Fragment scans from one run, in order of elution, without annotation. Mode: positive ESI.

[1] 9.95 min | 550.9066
m/z, Intensität
89.063, 35
97.099, 22
102.067, 30
124.080, 34
133.086, 83
146.095, 25
177.111, 42
282.283, 42
289.165, 45
333.189, 74
334.186, 34
375.201, 35
377.215, 100
378.216, 30
419.228, 35
421.244, 44
457.316, 28
525.292, 33

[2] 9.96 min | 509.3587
m/z, Intensität
80.055, 3
133.085, 7
155.099, 3
177.114, 5
184.074, 3
506.564, 3
509.360, 100

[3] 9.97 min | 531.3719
m/z, Intensität
89.060, 1
133.088, 1
166.090, 1
177.115, 1
289.164, 1
333.191, 2
365.110, 2
377.216, 1
481.273, 1
531.372, 100

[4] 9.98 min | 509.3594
m/z, Intensität
80.056, 2
89.059, 4
102.065, 3
133.085, 3
184.071, 2
509.360, 100

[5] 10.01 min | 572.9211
m/z, Intensität
81.071, 44
89.066, 45
95.086, 100
109.102, 69
119.088, 46
121.100, 58
133.087, 37
151.150, 43
245.223, 50
263.237, 71
377.223, 37
571.398, 50

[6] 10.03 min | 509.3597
m/z, Intensität
89.060, 2
102.070, 1
124.076, 1
133.086, 2
155.103, 1
177.114, 2
184.073, 2
333.192, 3
467.355, 2
506.423, 3
509.358, 100

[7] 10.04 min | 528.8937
m/z, Intensität
89.063, 23
117.091, 19
133.085, 49
177.111, 30
289.166, 39
333.189, 47
365.105, 100
375.202, 24
377.216, 57
419.231, 18
421.237, 28
443.297, 21
526.294, 25
527.166, 24

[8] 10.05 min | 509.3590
m/z, Intensität
80.055, 2
124.081, 2
133.088, 7
146.097, 2
270.313, 2
333.194, 2
467.355, 2
509.358, 100

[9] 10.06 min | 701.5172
m/z, Intensität
81.070, 4
109.102, 5
123.119, 3
155.012, 3
183.043, 8
239.238, 8
263.238, 7
313.275, 12
337.274, 4
573.490, 36
574.494, 15
575.506, 100
576.511, 44
577.516, 9
698.453, 8
698.956, 6
699.473, 8
699.979, 9

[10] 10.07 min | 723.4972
m/z, Intensität
148.998, 100
167.009, 9
337.274, 6
467.255, 7
573.488, 6
575.507, 29
576.509, 18
577.509, 6
595.474, 18
596.482, 10
597.490, 52
598.492, 26
599.501, 22
600.509, 8
601.523, 24
721.493, 58
721.994, 25
723.499, 72

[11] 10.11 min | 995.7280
m/z, Intensität
133.088, 2
995.727, 100

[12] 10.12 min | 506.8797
m/z, Intensität
365.111, 100

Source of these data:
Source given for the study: food metagenome
Instrument: maXis
Study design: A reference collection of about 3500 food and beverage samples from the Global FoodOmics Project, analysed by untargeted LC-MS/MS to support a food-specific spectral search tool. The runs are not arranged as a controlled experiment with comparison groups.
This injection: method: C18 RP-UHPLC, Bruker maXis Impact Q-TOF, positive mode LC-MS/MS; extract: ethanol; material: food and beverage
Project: Global Foodomics dataset 3500
Tags: food
MassIVE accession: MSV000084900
